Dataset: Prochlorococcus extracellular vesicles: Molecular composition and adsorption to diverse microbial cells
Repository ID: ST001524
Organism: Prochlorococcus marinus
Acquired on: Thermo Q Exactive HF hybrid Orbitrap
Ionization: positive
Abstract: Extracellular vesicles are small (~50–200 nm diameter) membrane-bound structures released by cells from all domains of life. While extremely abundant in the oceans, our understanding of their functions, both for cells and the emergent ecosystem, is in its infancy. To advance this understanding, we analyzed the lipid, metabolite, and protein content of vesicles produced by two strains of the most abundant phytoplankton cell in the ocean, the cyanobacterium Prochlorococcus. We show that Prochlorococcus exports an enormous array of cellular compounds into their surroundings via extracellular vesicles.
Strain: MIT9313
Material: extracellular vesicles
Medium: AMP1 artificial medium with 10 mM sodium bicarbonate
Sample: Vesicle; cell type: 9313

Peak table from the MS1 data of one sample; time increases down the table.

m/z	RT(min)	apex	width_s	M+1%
442.912	16.90	1.7e5	82	-
342.960	16.90	9.0e4	165	-
444.910	16.90	6.3e4	38	-
187.098	16.90	5.3e4	96	-
698.735	16.90	4.6e4	8	-
153.102	16.90	4.5e4	48	-
521.845	16.90	4.0e4	16	-
261.998	16.91	2.2e5	358	-
515.840	16.91	7.3e4	58	-
160.133	16.91	4.6e4	23	-
245.201	16.91	4.5e4	45	-
384.953	16.93	4.0e5	463	-
386.950	16.93	1.2e5	207	-
183.073	16.93	8.9e4	277	-
304.176	16.93	8.4e4	90	-
483.926	16.93	6.9e4	47	-
505.901	16.93	5.1e4	51	-
660.823	16.93	4.7e4	23	-
84.012	16.95	5.9e4	288	-
94.547	16.96	1.0e5	21	-
142.119	16.98	5.8e4	11	-
305.988	16.98	4.3e4	39	-
111.079	16.99	4.5e4	13	-
124.044	17.01	4.7e5	449	-
528.354	17.01	8.4e4	353	-
526.882	17.01	7.5e4	56	-
156.113	17.01	4.4e4	12	-
464.894	17.01	3.9e4	12	-
138.027	17.03	1.2e5	350	-
504.900	17.03	1.0e5	54	-
476.888	17.03	5.4e4	78	-
306.984	17.03	5.1e4	84	-
520.877	17.03	4.1e4	17	-
403.959	17.04	7.8e4	230	-
271.283	17.04	5.0e4	110	-
179.054	17.06	5.1e5	428	-
262.995	17.06	2.5e5	344	-
604.847	17.06	4.3e4	9	-
101.116	17.06	4.2e4	10	-
122.097	17.07	4.0e4	47	-
443.913	17.10	5.5e4	49	-
166.082	17.10	5.3e4	30	-
470.922	17.10	5.0e4	48	-
348.977	17.12	4.1e5	386	-
350.974	17.12	1.2e5	340	-
552.893	17.12	5.8e4	167	-
458.889	17.12	5.2e4	61	-
224.022	17.12	4.7e4	33	-
363.946	17.12	4.4e4	67	-
143.048	17.14	3.2e5	438	-
468.924	17.14	1.1e5	235	-
181.052	17.14	6.2e4	196	-
508.903	17.14	4.6e4	18	-
193.057	17.15	1.1e5	386	-
588.869	17.15	5.8e4	31	-
404.960	17.15	4.6e4	18	-
194.059	17.17	1.9e5	430	-
169.046	17.17	1.0e5	420	-
89.080	17.17	4.1e4	42	-
304.987	17.18	1.6e5	371	-
270.011	17.18	6.4e4	200	-
189.113	17.18	4.4e4	73	-
184.075	17.20	1.3e5	381	-
183.078	17.20	1.1e5	393	-
434.945	17.20	4.0e4	26	-
225.021	17.22	4.1e5	254	-
186.961	17.22	6.2e4	50	-
200.042	17.28	2.9e5	262	-
83.015	17.28	5.0e4	229	-
267.977	17.29	4.1e4	44	-
82.014	17.31	3.5e5	416	-
388.957	17.31	5.8e4	180	-
207.018	17.33	5.9e4	33	-
142.119	17.33	5.3e4	5	-
202.040	17.33	5.1e4	131	-
261.014	17.33	4.9e4	5	-
158.015	17.34	4.1e4	125	-
126.041	17.36	8.2e4	269	-
604.846	17.36	3.9e4	14	-
165.064	17.37	1.9e5	17	-
172.072	17.37	4.0e4	28	-
120.102	17.39	9.9e4	249	-
108.056	17.40	1.8e5	433	-
209.052	17.40	6.4e4	152	-
399.890	17.40	4.0e4	39	-
433.948	17.40	4.0e4	58	-
216.086	17.42	4.1e4	18	-
193.002	17.44	4.9e4	20	-
163.526	17.44	4.2e4	9	-
180.113	17.44	4.1e4	15	-
141.014	17.47	4.1e4	29	-
153.066	17.48	4.0e4	15	-
165.064	17.51	1.8e5	12	-
429.984	17.53	8.8e4	102	-
166.082	17.53	5.2e4	40	-
394.007	17.53	4.9e4	60	-
588.869	17.53	4.9e4	38	-
142.119	17.53	4.7e4	7	-
115.060	17.55	7.1e4	74	-
269.010	17.58	2.2e5	256	-
328.978	17.58	5.9e4	258	-
434.945	17.58	4.0e4	35	-
257.933	17.59	1.6e5	13	-
156.991	17.59	4.1e4	44	-
339.345	17.61	4.5e4	67	-
483.926	17.61	4.3e4	23	-
227.018	17.63	1.3e5	220	-
313.143	17.63	4.4e4	52	-
183.028	17.66	4.1e5	225	-
241.953	17.66	9.0e4	214	-
124.038	17.66	8.5e4	340	-
418.903	17.66	4.4e4	29	-
260.964	17.70	8.3e4	219	-
401.898	17.70	4.3e4	7	-
277.976	17.72	5.0e4	260	-
142.054	17.74	9.0e4	387	-
404.934	17.74	4.3e4	35	-
103.132	17.74	4.0e4	70	-
165.030	17.75	4.7e4	156	-
146.118	17.77	4.1e4	17	-
143.067	17.77	4.0e4	54	-
454.929	17.79	6.6e4	129	-
343.005	17.79	5.3e4	191	-
446.915	17.80	4.6e4	217	-
107.061	17.82	4.8e4	211	-
98.097	17.82	4.1e4	17	-
470.922	17.82	3.9e4	20	-
158.027	17.83	4.4e4	20	-
210.072	17.87	5.8e4	393	-
144.081	17.87	4.0e4	25	-
165.051	17.88	2.0e5	423	-
238.988	17.88	8.2e4	138	-
222.024	17.88	5.7e4	161	-
280.984	17.88	5.0e4	298	-
382.926	17.88	4.2e4	42	-
153.066	17.88	4.0e4	22	-
156.991	17.88	3.9e4	4	-
318.112	17.90	1.3e5	49	-
194.085	17.90	4.7e4	115	-
142.123	17.90	4.3e4	55	-
189.062	17.91	8.9e4	370	-
122.097	17.93	4.5e4	62	-
154.005	17.96	4.3e4	74	-
385.993	17.98	6.0e4	169	-
129.102	18.01	5.1e5	4	-
109.076	18.01	5.1e5	4	-
128.082	18.01	5.0e5	32	-
243.207	18.01	5.0e5	4	-
100.087	18.01	5.0e5	50	-
168.113	18.01	4.6e5	4	-
184.030	18.01	4.3e5	4	-
113.108	18.01	4.1e5	4	-
128.118	18.01	3.9e5	4	-
414.884	18.01	3.9e5	4	-
114.067	18.01	3.9e5	434	-
156.113	18.01	3.8e5	4	-
244.264	18.01	3.7e5	4	-
157.108	18.01	3.7e5	4	-
143.082	18.01	3.6e5	4	-
170.092	18.01	3.6e5	4	-
99.067	18.01	3.6e5	26	-
158.093	18.01	3.5e5	4	-
169.108	18.01	3.5e5	4	-
146.092	18.01	3.5e5	4	-
198.010	18.01	3.5e5	4	-
150.103	18.01	3.3e5	4	-
151.098	18.01	3.3e5	394	-
141.066	18.01	3.3e5	4	-
138.103	18.01	3.0e5	4	-
101.108	18.01	3.0e5	4	-
156.077	18.01	3.0e5	13	-
99.092	18.01	2.9e5	4	-
155.093	18.01	2.8e5	4	-
184.108	18.01	2.8e5	4	-
266.223	18.01	2.7e5	4	-
181.170	18.01	2.6e5	4	-
166.097	18.01	2.5e5	511	-
181.108	18.01	2.1e5	4	-
167.093	18.01	2.1e5	328	-
129.066	18.01	2.1e5	72	-
127.050	18.01	2.0e5	44	-
226.180	18.01	2.0e5	4	-
394.353	18.01	2.0e5	6	-
153.033	18.01	1.9e5	426	-
452.395	18.01	1.8e5	12	-
131.118	18.01	1.8e5	392	-
165.113	18.01	1.7e5	4	-
139.087	18.01	1.7e5	469	-
141.077	18.01	1.7e5	58	-
336.326	18.01	1.6e5	11	-
89.035	18.01	1.6e5	7	-
157.097	18.01	1.6e5	5	-
88.088	18.01	1.5e5	7	-
169.097	18.01	1.5e5	5	-
193.109	18.01	1.5e5	10	-
159.113	18.01	1.5e5	7	-
113.083	18.01	1.5e5	4	-
105.066	18.01	1.5e5	31	-
148.087	18.01	1.4e5	751	-
155.081	18.01	1.4e5	7	-
182.092	18.01	1.4e5	4	-
155.129	18.01	1.4e5	6	-
228.196	18.01	1.3e5	151	-
171.088	18.01	1.2e5	3	-
244.191	18.01	1.1e5	6	-
110.060	18.01	1.1e5	604	-
242.223	18.01	1.1e5	14	-
177.114	18.01	1.0e5	46	-
178.098	18.01	1.0e5	311	-
153.102	18.01	9.7e4	5	-
432.238	18.01	8.9e4	7	-
194.104	18.01	8.7e4	34	-
155.118	18.01	8.6e4	14	-
118.061	18.01	8.4e4	8	-
180.113	18.01	8.2e4	6	-
207.124	18.01	8.1e4	9	-
123.092	18.01	8.1e4	16	-
143.120	18.01	7.1e4	29	-
415.212	18.01	7.1e4	41	-
420.332	18.01	6.9e4	32	-
239.149	18.01	6.6e4	20	-
339.345	18.01	6.1e4	59	-
169.072	18.01	6.1e4	63	-
147.113	18.01	5.8e4	276	-
242.020	18.01	5.1e4	113	-
212.165	18.01	4.5e4	21	-
233.980	18.04	5.7e4	167	-
178.109	18.04	4.6e4	28	-
95.025	18.04	4.0e4	38	-
241.019	18.06	1.4e5	167	-
100.025	18.06	6.1e4	404	-
359.139	18.06	5.1e4	46	-
172.153	18.06	4.4e4	51	-
225.196	18.12	8.0e4	32	-
172.072	18.12	4.4e4	8	-
115.061	18.12	4.3e4	15	-
342.968	18.14	5.2e4	15	-
86.084	18.14	4.5e4	22	-
232.984	18.17	5.7e4	157	-
140.004	18.18	6.0e4	206	-
155.982	18.20	8.3e4	211	-
344.001	18.22	4.9e4	179	-
124.076	18.22	4.5e4	67	-
470.921	18.22	4.2e4	9	-
141.014	18.22	3.9e4	11	-
239.021	18.23	3.6e5	165	-
149.071	18.23	4.0e4	14	-
357.981	18.25	9.1e4	184	-
113.060	18.25	5.0e4	177	-
271.283	18.25	4.5e4	19	-
483.926	18.25	4.2e4	44	-
491.906	18.25	4.0e4	52	-
199.006	18.26	1.5e5	247	-
342.004	18.26	1.2e5	191	-
447.949	18.26	7.7e4	221	-
516.917	18.26	5.4e4	186	-
313.143	18.26	4.7e4	93	-
245.186	18.26	4.7e4	41	-
418.903	18.26	4.0e4	34	-
166.082	18.28	4.2e4	9	-
261.961	18.30	8.9e4	224	-
352.980	18.30	4.1e4	23	-
231.983	18.31	1.9e5	182	-
240.022	18.31	1.3e5	163	-
239.985	18.31	7.6e4	157	-
188.093	18.31	4.0e4	125	-
162.103	18.31	3.9e4	31	-
444.911	18.31	3.9e4	11	-
221.129	18.35	4.2e4	14	-
419.937	18.36	7.7e4	256	-
452.395	18.38	9.3e4	6	-
438.379	18.38	8.2e4	8	-
253.965	18.38	7.9e4	141	-
339.935	18.38	4.6e4	151	-
197.103	18.38	4.1e4	5	-
120.973	18.39	5.1e4	186	-
141.014	18.41	4.1e4	20	-
394.007	18.46	4.8e4	81	-
267.977	18.46	4.4e4	66	-
258.977	18.46	4.4e4	68	-
86.084	18.47	3.9e4	16	-
432.947	18.54	8.8e4	146	-
433.948	18.54	4.3e4	60	-
163.076	18.55	5.2e4	338	-
115.060	18.57	5.0e4	14	-
184.037	18.60	8.1e4	370	-
164.930	18.60	4.1e4	7	-
208.133	18.60	4.0e4	7	-
201.039	18.61	3.4e5	250	-
221.023	18.61	2.2e5	191	-
281.946	18.65	7.6e4	177	-
313.000	18.66	4.5e5	266	-
259.963	18.66	2.9e5	225	-
314.997	18.66	1.3e5	220	-
152.039	18.66	6.4e4	407	-
437.997	18.66	6.2e4	139	-
284.988	18.68	7.8e4	82	-
193.065	18.68	5.5e4	12	-
179.010	18.68	4.5e4	86	-
382.926	18.68	4.3e4	57	-
458.888	18.68	4.1e4	8	-
237.987	18.69	1.8e5	154	-
349.978	18.69	1.3e5	329	-
271.008	18.69	7.3e4	155	-
237.001	18.69	6.9e4	168	-
298.957	18.69	5.6e4	221	-
384.927	18.69	5.4e4	268	-
352.980	18.69	4.3e4	32	-
410.939	18.69	4.2e4	67	-
143.067	18.69	4.1e4	33	-
222.057	18.71	5.7e4	193	-
240.998	18.72	8.8e4	228	-
223.021	18.72	7.2e4	173	-
167.062	18.72	6.5e4	393	-
305.988	18.74	4.0e4	129	-
195.974	18.76	6.0e4	177	-
140.067	18.79	1.1e5	391	-
320.964	18.79	7.6e4	273	-
195.032	18.80	6.6e4	368	-
470.922	18.80	4.5e4	47	-
163.123	18.82	4.9e4	80	-
155.118	18.82	4.8e4	62	-
167.154	18.82	3.9e4	5	-
86.084	18.83	4.0e4	8	-
314.002	18.85	1.4e5	198	-
303.953	18.87	7.7e4	176	-
181.048	18.88	2.1e5	388	-
223.987	18.88	6.1e4	190	-
402.926	18.88	4.3e4	42	-
122.097	18.88	4.0e4	137	-
143.011	18.92	1.2e5	373	-
306.984	18.92	4.0e4	40	-
244.191	18.93	1.8e5	6	-
226.180	18.93	1.6e5	7	-
212.164	18.93	8.0e4	27	-
242.223	18.93	5.3e4	25	-
124.004	18.93	4.4e4	47	-
212.986	18.95	8.5e4	229	-
115.061	18.95	4.4e4	6	-
207.073	18.96	5.1e4	405	-
158.096	18.96	4.5e4	76	-
144.081	18.96	4.5e4	12	-
113.046	18.96	4.2e4	92	-
278.972	18.98	5.5e4	169	-
210.058	18.98	4.1e4	18	-
206.077	18.99	1.2e5	402	-
363.946	18.99	4.2e4	59	-
229.191	19.06	1.6e5	4	-
244.191	19.06	1.5e5	4	-
209.103	19.06	4.3e4	16	-
359.139	19.07	4.3e4	36	-
167.013	19.09	2.2e5	380	-
208.039	19.11	2.0e5	382	-
128.093	19.14	7.9e4	36	-
208.133	19.15	3.9e4	45	-
153.113	19.17	4.8e4	20	-
160.133	19.17	4.7e4	203	-
166.082	19.18	5.4e4	22	-
158.027	19.20	4.4e4	44	-
245.186	19.20	4.3e4	121	-
258.977	19.20	4.2e4	7	-
177.096	19.20	4.1e4	31	-
124.004	19.20	4.1e4	9	-
132.077	19.26	4.0e4	72	-
324.936	19.29	3.9e4	5	-
141.014	19.31	4.1e4	68	-
382.926	19.32	4.3e4	13	-
483.926	19.32	4.2e4	21	-
124.076	19.32	4.2e4	34	-
404.935	19.32	4.0e4	15	-
165.064	19.34	1.5e5	7	-
153.113	19.34	6.4e4	58	-
86.084	19.34	5.7e4	22	-
178.109	19.34	4.6e4	88	-
162.103	19.36	4.9e4	210	-
190.050	19.36	4.5e4	28	-
415.211	19.36	4.3e4	15	-
521.845	19.36	4.0e4	18	-
154.005	19.36	4.0e4	21	-
538.163	19.37	4.0e4	12	-
492.903	19.37	4.0e4	60	-
142.052	19.39	2.7e5	419	-
193.065	19.42	4.8e4	10	-
157.170	19.42	4.3e4	24	-
418.903	19.42	4.3e4	33	-
128.093	19.43	7.6e4	65	-
181.041	19.43	4.2e4	283	-
344.935	19.45	8.1e4	265	-
142.119	19.45	5.5e4	10	-
117.103	19.45	4.1e4	43	-
113.060	19.48	4.7e4	120	-
139.050	19.52	4.4e4	52	-
490.906	19.53	8.8e4	214	-
174.078	19.56	4.2e4	20	-
282.973	19.56	4.0e4	11	-
97.992	19.58	4.0e5	388	-
86.084	19.59	5.1e4	12	-
169.072	19.59	4.1e4	38	-
505.901	19.63	4.0e4	19	-
362.945	19.64	1.5e5	322	-
